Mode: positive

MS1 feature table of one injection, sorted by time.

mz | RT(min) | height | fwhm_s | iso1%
540.314 | 6.29 | 6.2e3 | 3 | 51
647.436 | 6.29 | 6.0e3 | 5 | -
729.413 | 6.29 | 4.0e3 | 4 | -
544.779 | 6.29 | 3.3e3 | 4 | -
990.119 | 6.30 | 6.4e3 | 2 | -
981.630 | 6.30 | 6.2e3 | 2 | 104
837.840 | 6.30 | 6.0e3 | 2 | 110
832.846 | 6.30 | 3.7e3 | 1 | -
990.623 | 6.30 | 3.5e3 | 1 | -
218.983 | 6.30 | 3.4e3 | 3 | -
833.191 | 6.30 | 3.3e3 | 2 | -
525.297 | 6.31 | 2.4e4 | 3 | 38
503.275 | 6.31 | 1.6e4 | 2 | -
342.335 | 6.31 | 1.3e4 | 4 | 21
268.318 | 6.31 | 1.0e4 | 4 | -
502.345 | 6.31 | 9.2e3 | 6 | -
159.947 | 6.31 | 7.6e3 | 5 | -
260.658 | 6.31 | 7.6e3 | 4 | -
148.531 | 6.31 | 7.1e3 | 2 | -
685.389 | 6.31 | 6.9e3 | 2 | 35
296.056 | 6.31 | 6.5e3 | 4 | -
298.146 | 6.31 | 6.2e3 | 4 | -
278.167 | 6.31 | 4.2e3 | 2 | 50
535.798 | 6.31 | 4.1e3 | 4 | -
660.493 | 6.31 | 4.0e3 | 2 | -
591.262 | 6.31 | 3.2e3 | 4 | -
499.471 | 6.31 | 2.5e4 | 3 | -
499.581 | 6.31 | 2.5e4 | 3 | -
763.261 | 6.31 | 2.4e4 | 3 | 97
517.313 | 6.31 | 2.2e4 | 3 | 36
599.690 | 6.31 | 2.2e4 | 2 | -
258.640 | 6.31 | 2.0e4 | 4 | 44
992.241 | 6.31 | 2.0e4 | 2 | -
771.962 | 6.31 | 2.0e4 | 3 | 81
177.957 | 6.31 | 1.9e4 | 6 | -
297.145 | 6.31 | 1.4e4 | 4 | 31
516.047 | 6.31 | 1.4e4 | 3 | -
992.111 | 6.31 | 1.4e4 | 2 | -
992.395 | 6.31 | 1.1e4 | 2 | -
485.778 | 6.31 | 1.1e4 | 4 | -
507.553 | 6.31 | 1.0e4 | 2 | -
926.510 | 6.31 | 9.2e3 | 3 | 46
730.401 | 6.31 | 9.1e3 | 3 | 70
478.550 | 6.31 | 8.2e3 | 3 | -
291.616 | 6.31 | 7.9e3 | 4 | 31
336.220 | 6.31 | 7.2e3 | 4 | -
603.408 | 6.31 | 5.9e3 | 3 | -
136.931 | 6.31 | 5.8e3 | 5 | -
290.176 | 6.31 | 5.4e3 | 5 | -
275.131 | 6.31 | 4.1e3 | 5 | -
317.611 | 6.31 | 3.8e3 | 2 | -
357.858 | 6.31 | 3.8e3 | 4 | -
763.619 | 6.31 | 3.7e3 | 1 | -
782.952 | 6.31 | 3.4e3 | 3 | -
161.979 | 6.31 | 3.4e3 | 5 | -
872.849 | 6.31 | 3.3e3 | 3 | 137
351.202 | 6.32 | 1.5e4 | 4 | 67
522.797 | 6.32 | 1.4e4 | 3 | 35
521.639 | 6.32 | 1.4e4 | 3 | 65
796.974 | 6.32 | 8.4e3 | 4 | -
268.824 | 6.32 | 7.2e3 | 3 | -
681.420 | 6.32 | 6.4e3 | 3 | 98
340.290 | 6.32 | 6.1e3 | 2 | -
314.028 | 6.32 | 5.6e3 | 5 | -
200.972 | 6.32 | 5.0e3 | 4 | -
770.948 | 6.32 | 4.4e3 | 2 | -
361.514 | 6.32 | 4.1e3 | 3 | 88
289.177 | 6.32 | 2.1e4 | 6 | 40
534.790 | 6.32 | 1.4e4 | 4 | -
444.368 | 6.32 | 1.2e4 | 3 | 30
277.665 | 6.32 | 1.1e4 | 4 | 19
543.274 | 6.32 | 9.1e3 | 4 | 62
997.675 | 6.32 | 8.3e3 | 4 | 39
140.543 | 6.32 | 8.2e3 | 3 | -
275.634 | 6.32 | 7.7e3 | 5 | -
603.413 | 6.32 | 6.7e3 | 5 | -
641.363 | 6.32 | 6.7e3 | 3 | 39
564.771 | 6.32 | 5.8e3 | 4 | -
374.686 | 6.32 | 5.1e3 | 2 | -
516.649 | 6.32 | 4.9e3 | 3 | 87
326.108 | 6.32 | 4.0e3 | 4 | 56
295.640 | 6.32 | 3.7e3 | 5 | -
321.180 | 6.32 | 3.2e3 | 3 | -
564.314 | 6.33 | 2.3e4 | 5 | 32
518.732 | 6.33 | 1.9e4 | 5 | -
374.188 | 6.33 | 1.3e4 | 5 | 38
557.289 | 6.33 | 7.8e3 | 4 | -
362.518 | 6.33 | 4.5e3 | 4 | 60
326.114 | 6.33 | 4.3e3 | 4 | 51
143.950 | 6.33 | 4.3e3 | 2 | -
791.948 | 6.33 | 3.6e3 | 3 | -
285.639 | 6.33 | 3.2e3 | 3 | -
775.986 | 6.33 | 1.7e4 | 3 | 84
557.797 | 6.33 | 1.5e4 | 5 | 45
565.783 | 6.33 | 1.4e4 | 5 | 53
598.277 | 6.33 | 1.2e4 | 6 | 21
240.099 | 6.33 | 9.3e3 | 6 | -
553.794 | 6.33 | 4.8e3 | 4 | 62
783.956 | 6.33 | 4.3e3 | 4 | -
552.262 | 6.33 | 4.2e3 | 4 | -
319.608 | 6.33 | 3.3e3 | 6 | -
205.952 | 6.33 | 3.3e3 | 5 | -
797.477 | 6.34 | 1.5e4 | 4 | 70
805.467 | 6.34 | 1.1e4 | 4 | 83
559.382 | 6.34 | 1.0e4 | 5 | -
595.264 | 6.34 | 7.5e3 | 5 | -
788.983 | 6.34 | 7.4e3 | 4 | 105
768.002 | 6.34 | 5.9e3 | 3 | 64
570.356 | 6.34 | 4.4e3 | 3 | -
317.608 | 6.34 | 4.0e3 | 7 | -
301.634 | 6.34 | 1.9e4 | 6 | 40
318.616 | 6.34 | 9.7e3 | 7 | 31
602.274 | 6.34 | 8.2e3 | 6 | -
586.301 | 6.34 | 7.8e3 | 7 | 26
306.124 | 6.34 | 4.5e3 | 3 | -
778.989 | 6.34 | 3.9e3 | 2 | 118
296.620 | 6.34 | 3.7e3 | 3 | -
522.589 | 6.35 | 1.1e4 | 2 | -
318.117 | 6.35 | 9.5e3 | 7 | -
586.308 | 6.35 | 7.6e3 | 3 | 26
665.254 | 6.35 | 5.1e3 | 5 | 33
310.631 | 6.35 | 4.5e3 | 3 | 45
306.130 | 6.35 | 4.2e3 | 8 | 35
299.167 | 6.35 | 4.2e3 | 6 | -
664.242 | 6.35 | 4.0e3 | 6 | -
603.298 | 6.35 | 1.9e4 | 3 | 22
435.310 | 6.35 | 5.6e3 | 2 | 49
604.440 | 6.35 | 5.3e3 | 4 | -
619.266 | 6.35 | 4.7e3 | 3 | -
304.607 | 6.35 | 3.2e3 | 7 | -
400.546 | 6.36 | 2.3e4 | 2 | -
365.134 | 6.36 | 2.1e4 | 3 | 19
555.290 | 6.36 | 6.4e3 | 6 | -
618.247 | 6.36 | 5.6e3 | 3 | -
560.411 | 6.36 | 9.6e3 | 4 | 28
422.323 | 6.36 | 6.6e3 | 1 | -
532.621 | 6.36 | 4.9e3 | 2 | -
611.250 | 6.36 | 4.5e3 | 6 | -
322.635 | 6.36 | 4.4e3 | 3 | 42
471.331 | 6.37 | 2.5e4 | 3 | -
399.249 | 6.37 | 2.1e4 | 3 | -
516.384 | 6.37 | 1.4e4 | 1 | 27
509.285 | 6.37 | 5.9e3 | 5 | 35
488.583 | 6.37 | 5.2e3 | 2 | -
315.180 | 6.37 | 4.9e3 | 4 | -
437.194 | 6.37 | 4.3e3 | 20 | -
255.140 | 6.37 | 3.5e3 | 2 | 46
521.787 | 6.37 | 4.9e3 | 3 | -
286.307 | 6.37 | 3.3e3 | 3 | -
472.360 | 6.38 | 2.6e4 | 4 | -
383.278 | 6.38 | 2.4e4 | 4 | -
465.258 | 6.38 | 4.9e3 | 4 | -
405.462 | 6.38 | 3.2e3 | 3 | -
428.333 | 6.38 | 2.4e4 | 4 | 22
271.154 | 6.38 | 9.0e3 | 4 | 21
356.279 | 6.38 | 5.3e3 | 4 | -
463.266 | 6.38 | 3.8e3 | 2 | -
547.235 | 6.39 | 1.7e4 | 4 | 22
531.266 | 6.39 | 1.5e4 | 4 | 25
317.207 | 6.39 | 1.4e4 | 4 | -
384.307 | 6.39 | 1.0e4 | 4 | 22
156.040 | 6.39 | 6.0e3 | 41 | 19
82.014 | 6.39 | 4.5e3 | 41 | -
491.275 | 6.39 | 4.0e3 | 4 | -
227.127 | 6.39 | 3.3e3 | 5 | -
473.265 | 6.39 | 2.5e4 | 4 | 21
337.273 | 6.39 | 2.3e4 | 4 | 21
167.012 | 6.39 | 8.0e3 | 6 | -
274.121 | 6.39 | 5.0e3 | 4 | -
97.991 | 6.40 | 2.5e4 | 7 | -
214.917 | 6.40 | 2.3e4 | 6 | -
81.520 | 6.40 | 2.0e4 | 42 | -
143.996 | 6.40 | 1.1e4 | 6 | -
123.040 | 6.40 | 9.2e3 | 8 | -
112.977 | 6.40 | 7.4e3 | 8 | -
198.938 | 6.40 | 4.0e3 | 5 | -
327.245 | 6.40 | 3.8e3 | 4 | -
217.104 | 6.40 | 3.7e3 | 6 | -
167.547 | 6.40 | 3.6e3 | 5 | -
603.534 | 6.40 | 3.3e3 | 10 | -
165.045 | 6.40 | 3.2e3 | 7 | -
84.959 | 6.40 | 2.0e4 | 6 | -
128.018 | 6.40 | 5.6e3 | 7 | -
272.933 | 6.40 | 4.9e3 | 6 | -
225.911 | 6.40 | 4.6e3 | 4 | -
185.111 | 6.40 | 4.4e3 | 3 | -
327.251 | 6.40 | 3.9e3 | 6 | -
139.017 | 6.40 | 3.3e3 | 7 | -
142.976 | 6.41 | 2.1e4 | 7 | -
110.008 | 6.41 | 1.1e4 | 6 | 15
184.002 | 6.41 | 7.3e3 | 2 | -
61.008 | 6.41 | 6.9e3 | 7 | -
255.945 | 6.41 | 6.7e3 | 3 | -
134.116 | 6.41 | 4.0e3 | 6 | -
147.035 | 6.41 | 3.7e3 | 7 | -
151.034 | 6.41 | 3.6e3 | 6 | -
284.330 | 6.42 | 1.4e4 | 3 | -
158.960 | 6.42 | 4.4e3 | 7 | -
301.075 | 6.42 | 3.3e3 | 5 | -
301.606 | 6.43 | 4.9e3 | 2 | 39
